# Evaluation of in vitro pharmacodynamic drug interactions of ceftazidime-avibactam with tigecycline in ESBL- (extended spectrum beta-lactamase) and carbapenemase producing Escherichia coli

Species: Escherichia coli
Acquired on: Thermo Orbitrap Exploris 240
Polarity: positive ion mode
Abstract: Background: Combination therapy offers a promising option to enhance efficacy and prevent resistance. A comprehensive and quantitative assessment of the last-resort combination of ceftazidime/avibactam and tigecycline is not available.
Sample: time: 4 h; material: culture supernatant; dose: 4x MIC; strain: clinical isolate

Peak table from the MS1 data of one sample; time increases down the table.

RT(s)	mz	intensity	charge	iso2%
126	76.3894	6.0e5	-	-
126	606.3863	5.1e5	-	-
127	132.1017	5.4e6	-	-
127	366.2358	3.2e6	1	-
127	709.4822	3.2e6	1	10
127	382.2098	3.0e6	1	-
127	86.0948	2.2e6	-	-
127	725.4559	9.3e5	1	-
127	346.1429	7.1e5	-	-
127	98.0599	6.2e5	-	-
127	86.0641	6.1e5	-	-
128	344.2676	2.1e6	-	-
128	622.4162	9.8e5	-	-
128	247.1109	8.2e5	-	-
128	269.1857	8.1e5	-	-
128	326.2433	8.1e5	-	-
128	675.4636	6.4e5	1	-
128	344.3390	4.9e5	-	-
129	185.1646	3.7e6	1	-
129	707.4665	1.8e6	1	-
129	212.1028	1.1e6	-	-
129	342.2273	1.1e6	-	-
129	170.0810	8.9e5	-	-
129	135.0915	8.0e5	-	-
129	419.1808	6.2e5	-	-
129	76.0391	5.1e5	-	-
129	352.1318	5.0e5	-	-
129	679.4369	4.7e5	-	-
130	360.2124	1.7e6	-	-
130	277.1217	1.6e6	-	-
130	106.0497	6.4e5	-	-
130	756.5209	4.6e5	-	-
131	342.2245	1.7e6	-	-
131	374.2282	9.2e5	-	-
131	369.2129	9.2e5	1	-
131	228.4173	7.4e5	-	-
131	85.5602	5.4e5	-	-
132	183.1490	1.4e6	-	-
132	705.4511	8.2e5	1	-
132	626.2811	5.2e5	-	-
